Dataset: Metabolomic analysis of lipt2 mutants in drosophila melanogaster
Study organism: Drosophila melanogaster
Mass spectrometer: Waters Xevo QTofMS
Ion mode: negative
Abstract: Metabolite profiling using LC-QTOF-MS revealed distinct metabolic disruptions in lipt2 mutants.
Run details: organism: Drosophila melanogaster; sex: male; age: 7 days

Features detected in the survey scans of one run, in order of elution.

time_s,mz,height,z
83,161.044,4.1e0,-
84,119.038,1.9e1,-
84,116.971,1.0e1,-
84,96.968,3.0e0,-
85,110.899,1.3e1,-
86,61.021,2.0e0,-
87,142.017,9.1e0,-
87,102.959,6.1e0,-
87,89.021,5.1e0,-
88,116.974,1.3e1,-
88,102.952,5.1e0,-
88,83.017,2.0e0,-
89,132.946,2.3e1,-
89,143.982,6.1e0,-
89,201.024,6.8e0,-
91,116.929,6.1e0,-
92,200.098,1.1e1,-
92,101.027,4.1e0,-
93,168.040,1.2e1,-
94,202.988,2.4e1,-
94,116.971,1.1e1,-
94,172.828,1.0e1,-
94,157.220,2.0e0,-
95,135.033,1.5e1,-
96,170.842,5.1e0,-
97,112.990,1.1e1,-
98,114.052,5.1e0,-
98,244.971,5.6e0,-
99,60.022,8.0e0,-
99,168.835,5.1e0,-
99,160.934,5.1e0,-
99,215.031,3.0e0,-
100,112.986,1.0e1,-
100,116.927,7.6e0,-
101,128.960,1.7e1,-
101,114.057,8.1e0,-
101,238.995,5.1e0,-
102,60.018,8.1e0,-
102,172.829,6.1e0,-
102,254.959,4.1e0,-
103,181.071,2.1e1,-
103,240.972,1.8e1,-
103,157.997,1.7e1,-
103,110.899,1.4e1,-
103,72.942,1.0e1,-
103,118.971,4.6e0,-
103,242.964,1.0e1,-
103,92.927,6.1e0,-
104,156.106,6.1e0,-
105,119.032,1.7e1,-
106,244.966,5.1e0,-
106,125.044,4.1e0,-
106,202.094,4.1e0,-
107,201.024,9.1e0,-
107,359.123,7.1e0,-
108,119.037,1.8e1,-
108,181.067,1.7e1,-
108,336.977,6.0e0,-
109,108.904,1.7e1,-
109,278.046,7.1e0,-
110,158.987,2.5e1,-
110,151.026,1.8e1,-
110,204.010,7.1e0,-
111,74.940,7.1e0,-
111,143.974,5.0e0,-
111,162.041,4.1e0,-
111,242.077,3.0e0,-
111,128.031,3.0e0,-
112,228.061,2.0e1,-
112,144.965,5.1e0,-
112,116.930,8.0e0,-
113,202.986,1.9e1,-
113,192.960,6.1e0,-
113,194.956,5.1e0,-
113,160.931,3.0e0,-
114,112.989,1.1e1,-
114,60.017,7.1e0,-
115,128.955,1.2e1,-
115,200.097,1.1e1,-
115,170.829,8.1e0,-
115,87.008,4.1e0,-
115,131.092,5.1e0,-
117,98.023,8.1e0,-
117,353.033,3.0e1,-
117,204.000,1.2e1,-
119,72.944,2.4e1,-
119,516.060,2.3e1,-
119,221.973,1.0e1,-
119,114.055,7.1e0,-
119,234.978,2.0e0,-
120,281.977,1.6e1,-
120,168.026,1.9e1,-
120,554.014,1.1e1,-
120,480.897,3.0e0,-
121,214.034,6.1e0,-
122,219.978,2.3e1,-
122,119.034,1.4e1,-
122,156.102,6.1e0,-
126,119.038,1.5e1,-
126,279.035,1.2e1,-
126,157.994,1.7e1,-
126,128.959,1.2e1,-
127,112.987,8.1e0,-
127,140.007,4.1e0,-
128,202.989,1.8e1,-
128,181.069,1.3e1,-
129,275.126,8.1e0,-
130,119.035,1.2e1,-
131,142.019,1.3e1,-
131,120.924,7.1e0,-
131,89.026,6.1e0,-
131,144.976,7.1e0,-
132,158.986,2.8e1,-
132,118.974,6.1e0,-
132,137.885,4.1e0,-
133,102.954,5.2e0,-
133,60.017,5.1e0,-
133,188.975,5.1e0,-
134,134.942,1.1e1,-
135,333.062,1.7e1,-
136,73.027,2.0e0,-
137,244.968,5.1e0,-
138,202.989,2.2e1,-
138,243.060,1.1e1,-
138,112.987,1.1e1,-
139,108.903,2.3e1,-
141,218.011,3.0e0,-
141,334.055,3.0e0,-
143,72.945,1.8e1,-
143,170.837,9.1e0,-
143,200.095,9.1e0,-
143,308.947,2.0e0,-
144,258.040,8.1e0,-
144,114.053,7.1e0,-
144,168.836,7.1e0,-
144,74.941,5.1e0,-
145,92.929,8.1e0,-
145,143.975,5.1e0,-
145,178.934,3.0e0,-
145,116.974,1.5e1,-
145,296.000,3.0e0,-
146,202.986,1.5e1,-
147,142.021,8.1e0,-
147,102.957,6.1e0,-
148,157.993,1.9e1,-
148,144.972,1.1e1,-
150,60.020,6.6e0,-
150,70.948,1.5e1,-
150,116.926,8.1e0,-
150,242.965,4.1e0,-
150,222.931,3.0e0,-
151,134.895,2.7e1,-
151,170.904,2.5e1,-
151,164.957,1.0e1,-
151,166.044,5.3e0,-
152,137.893,1.1e1,-
152,312.861,1.0e1,-
152,196.747,2.0e1,-
152,75.008,1.0e1,-
152,146.049,7.1e0,-
152,91.004,4.1e0,-
153,134.943,3.0e1,-
153,722.782,2.4e1,-
153,412.878,2.0e1,-
153,149.050,8.1e0,-
154,760.748,2.0e1,-
154,98.974,1.8e1,-
154,149.044,7.1e0,-
154,956.692,5.1e0,-
154,738.668,2.0e0,-
154,99.007,1.6e1,-
154,133.015,7.4e0,-
156,134.893,2.5e1,-
156,397.089,1.9e1,-
156,119.037,1.5e1,-
156,352.858,1.0e1,-
156,268.989,6.1e0,-
156,160.039,4.1e0,-
157,228.997,2.6e1,-
157,165.040,2.0e1,-
157,180.931,1.7e1,-
157,72.993,1.3e1,-
157,103.004,9.1e0,-
157,105.022,7.1e0,-
157,602.742,6.1e0,-
158,127.001,1.4e1,-
158,71.014,7.1e0,-
159,195.304,2.0e1,-
159,191.019,1.4e1,-
159,116.927,9.1e0,-
159,60.016,4.1e0,-
159,61.013,2.0e0,-
160,173.010,2.1e1,-
160,292.918,1.1e1,-
161,173.006,2.9e1,-
161,158.988,2.3e1,-
161,172.900,1.9e1,-
161,181.070,1.0e1,-
161,156.924,8.1e0,-
161,199.803,3.0e0,-
